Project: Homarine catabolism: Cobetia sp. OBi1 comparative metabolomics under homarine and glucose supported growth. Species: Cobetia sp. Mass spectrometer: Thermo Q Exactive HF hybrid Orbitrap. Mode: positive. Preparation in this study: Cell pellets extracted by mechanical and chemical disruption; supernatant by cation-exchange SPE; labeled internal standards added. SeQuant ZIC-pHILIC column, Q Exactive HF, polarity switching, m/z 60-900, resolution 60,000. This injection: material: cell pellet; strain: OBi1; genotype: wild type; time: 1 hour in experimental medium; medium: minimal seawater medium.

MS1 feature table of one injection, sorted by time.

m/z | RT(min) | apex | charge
233.124 | 11.97 | 1.6e4 | -
555.239 | 11.97 | 1.5e4 | -
278.995 | 11.97 | 7.7e3 | -
250.998 | 11.99 | 8.2e4 | -
216.985 | 11.99 | 7.2e4 | -
533.257 | 11.99 | 4.6e4 | -
294.962 | 11.99 | 3.7e4 | -
190.047 | 11.99 | 3.3e4 | -
448.166 | 11.99 | 2.8e4 | -
314.075 | 11.99 | 2.7e4 | -
320.083 | 11.99 | 2.1e4 | -
453.122 | 11.99 | 2.1e4 | -
227.064 | 11.99 | 1.5e4 | -
232.959 | 11.99 | 1.3e4 | -
168.066 | 11.99 | 9.3e3 | -
328.111 | 11.99 | 8.9e3 | -
226.180 | 11.99 | 8.1e3 | -
306.130 | 12.01 | 3.1e4 | -
176.962 | 12.01 | 2.8e4 | -
560.079 | 12.01 | 1.5e4 | -
328.976 | 12.01 | 1.2e4 | -
259.092 | 12.01 | 1.1e4 | -
288.954 | 12.01 | 1.1e4 | -
106.972 | 12.01 | 1.1e4 | -
250.093 | 12.04 | 8.5e4 | -
186.953 | 12.04 | 2.0e4 | -
261.121 | 12.04 | 1.6e4 | -
400.888 | 12.04 | 1.1e4 | -
492.324 | 12.04 | 9.1e3 | -
469.938 | 12.04 | 8.5e3 | -
214.990 | 12.04 | 8.0e3 | -
246.080 | 12.06 | 2.6e4 | -
269.111 | 12.06 | 2.1e4 | -
249.064 | 12.06 | 1.8e4 | -
208.983 | 12.06 | 1.1e4 | -
128.107 | 12.06 | 1.1e4 | -
82.066 | 12.06 | 9.7e3 | -
184.980 | 12.08 | 1.6e4 | -
150.027 | 12.08 | 9.4e3 | -
193.008 | 12.09 | 7.2e4 | -
167.023 | 12.09 | 5.4e4 | -
148.080 | 12.09 | 2.1e4 | -
361.052 | 12.09 | 1.6e4 | -
189.005 | 12.09 | 1.2e4 | -
214.984 | 12.09 | 9.1e3 | -
275.278 | 12.09 | 8.3e3 | -
226.048 | 12.09 | 8.2e3 | -
474.894 | 12.09 | 8.2e3 | -
106.046 | 12.09 | 7.5e3 | -
268.104 | 12.11 | 7.0e4 | -
201.135 | 12.11 | 6.0e4 | -
124.100 | 12.11 | 5.5e4 | -
153.090 | 12.11 | 5.5e4 | -
112.087 | 12.11 | 4.6e4 | -
425.045 | 12.11 | 3.4e4 | -
220.083 | 12.11 | 2.8e4 | -
305.146 | 12.11 | 2.6e4 | -
169.058 | 12.11 | 2.1e4 | -
126.066 | 12.11 | 1.8e4 | -
403.021 | 12.11 | 1.7e4 | -
183.074 | 12.11 | 1.3e4 | -
96.064 | 12.11 | 1.3e4 | -
233.020 | 12.11 | 1.2e4 | -
139.050 | 12.11 | 1.2e4 | -
128.082 | 12.11 | 1.2e4 | -
136.087 | 12.11 | 9.4e3 | -
158.986 | 12.11 | 8.9e3 | -
135.102 | 12.11 | 8.9e3 | -
94.053 | 12.11 | 8.0e3 | -
178.058 | 12.11 | 7.9e3 | -
339.070 | 12.13 | 6.1e4 | -
211.039 | 12.13 | 2.1e4 | -
362.024 | 12.13 | 1.6e4 | -
227.081 | 12.13 | 1.4e4 | -
340.042 | 12.14 | 8.7e4 | -
162.998 | 12.14 | 7.9e4 | -
216.995 | 12.14 | 4.7e4 | -
190.057 | 12.14 | 3.9e4 | -
369.007 | 12.14 | 2.2e4 | -
223.057 | 12.14 | 1.9e4 | -
232.968 | 12.14 | 1.0e4 | -
172.024 | 12.16 | 2.1e4 | -
337.041 | 12.16 | 1.8e4 | -
222.022 | 12.16 | 9.1e3 | -
197.008 | 12.16 | 8.5e3 | -
347.025 | 12.18 | 7.6e4 | -
315.059 | 12.18 | 5.0e4 | -
342.070 | 12.18 | 4.3e4 | -
195.013 | 12.18 | 4.1e4 | -
262.104 | 12.18 | 3.4e4 | -
425.003 | 12.18 | 2.5e4 | -
175.027 | 12.18 | 1.3e4 | -
197.092 | 12.18 | 1.1e4 | -
127.025 | 12.20 | 7.0e4 | -
255.095 | 12.20 | 2.3e4 | -
296.064 | 12.20 | 1.6e4 | -
134.097 | 12.20 | 1.3e4 | -
343.296 | 12.20 | 1.1e4 | -
170.012 | 12.20 | 1.0e4 | -
210.058 | 12.20 | 1.0e4 | -
77.039 | 12.20 | 7.7e3 | -
103.095 | 12.20 | 7.6e3 | -
144.079 | 12.21 | 7.8e4 | -
96.056 | 12.21 | 5.4e4 | -
268.104 | 12.21 | 4.5e4 | -
124.100 | 12.21 | 3.9e4 | -
142.080 | 12.21 | 3.4e4 | -
69.045 | 12.21 | 2.8e4 | -
120.056 | 12.21 | 2.7e4 | -
86.097 | 12.21 | 2.0e4 | -
120.081 | 12.21 | 1.5e4 | -
106.066 | 12.21 | 1.4e4 | -
192.988 | 12.21 | 1.2e4 | -
113.046 | 12.21 | 1.2e4 | -
73.085 | 12.21 | 1.1e4 | -
85.040 | 12.21 | 8.1e3 | -
180.087 | 12.23 | 8.4e4 | -
201.135 | 12.23 | 4.5e4 | -
127.050 | 12.23 | 2.3e4 | -
276.108 | 12.23 | 1.5e4 | -
246.243 | 12.23 | 1.4e4 | -
339.265 | 12.23 | 1.3e4 | -
226.053 | 12.23 | 1.1e4 | -
398.994 | 12.23 | 1.0e4 | -
162.076 | 12.23 | 9.7e3 | -
174.034 | 12.23 | 9.4e3 | -
108.056 | 12.23 | 7.9e3 | -
215.103 | 12.23 | 7.8e3 | -
630.072 | 12.25 | 7.3e4 | 1
279.003 | 12.25 | 5.0e4 | -
336.048 | 12.25 | 4.9e4 | -
214.969 | 12.25 | 3.2e4 | -
354.099 | 12.25 | 3.0e4 | -
272.088 | 12.25 | 2.9e4 | -
652.054 | 12.25 | 2.5e4 | -
269.035 | 12.25 | 2.3e4 | -
248.983 | 12.25 | 2.1e4 | -
270.965 | 12.25 | 1.8e4 | -
260.993 | 12.25 | 1.5e4 | -
257.074 | 12.25 | 1.4e4 | -
292.947 | 12.25 | 1.3e4 | -
171.005 | 12.25 | 1.3e4 | -
202.180 | 12.25 | 1.2e4 | -
219.977 | 12.25 | 1.0e4 | -
123.081 | 12.25 | 1.0e4 | -
156.102 | 12.25 | 1.0e4 | -
378.962 | 12.25 | 9.2e3 | -
133.063 | 12.25 | 8.1e3 | -
159.157 | 12.25 | 8.1e3 | -
119.082 | 12.25 | 7.8e3 | -
300.985 | 12.26 | 8.1e4 | -
190.993 | 12.26 | 7.3e4 | -
322.967 | 12.26 | 2.6e4 | -
252.144 | 12.26 | 9.9e3 | -
120.091 | 12.26 | 8.0e3 | -
458.025 | 12.28 | 8.3e3 | -
167.154 | 12.30 | 1.7e4 | -
292.114 | 12.30 | 1.7e4 | -
212.975 | 12.30 | 1.0e4 | -
206.967 | 12.30 | 9.5e3 | -
178.951 | 12.32 | 1.0e4 | -
154.086 | 12.32 | 8.0e3 | -
545.151 | 12.33 | 1.8e4 | -
655.141 | 12.33 | 1.4e4 | -
94.053 | 12.35 | 7.8e3 | -
546.181 | 12.35 | 7.6e3 | -
141.074 | 12.37 | 5.1e4 | -
731.303 | 12.37 | 4.1e4 | -
435.105 | 12.37 | 1.4e4 | -
645.199 | 12.37 | 1.4e4 | -
730.298 | 12.37 | 1.1e4 | -
275.278 | 12.37 | 1.0e4 | -
126.103 | 12.37 | 7.9e3 | -
357.099 | 12.37 | 7.8e3 | -
376.143 | 12.39 | 7.7e4 | -
393.120 | 12.39 | 3.7e4 | -
726.347 | 12.39 | 2.7e4 | -
401.061 | 12.39 | 1.4e4 | -
379.150 | 12.39 | 1.4e4 | -
502.217 | 12.39 | 1.3e4 | -
588.233 | 12.39 | 1.3e4 | -
221.077 | 12.39 | 1.2e4 | -
667.180 | 12.39 | 9.3e3 | -
649.108 | 12.39 | 7.8e3 | -
371.187 | 12.40 | 2.5e4 | -
418.160 | 12.40 | 1.9e4 | -
88.022 | 12.40 | 9.5e3 | -
144.102 | 12.40 | 9.0e3 | -
417.126 | 12.40 | 8.5e3 | -
231.027 | 12.42 | 9.7e3 | -
399.128 | 12.44 | 3.5e4 | -
461.128 | 12.44 | 3.0e4 | -
422.123 | 12.44 | 1.2e4 | -
329.110 | 12.44 | 8.2e3 | -
124.041 | 12.46 | 3.1e4 | -
261.025 | 12.46 | 1.9e4 | -
310.096 | 12.46 | 1.8e4 | -
236.072 | 12.46 | 1.7e4 | -
375.224 | 12.46 | 1.6e4 | -
317.020 | 12.46 | 1.3e4 | -
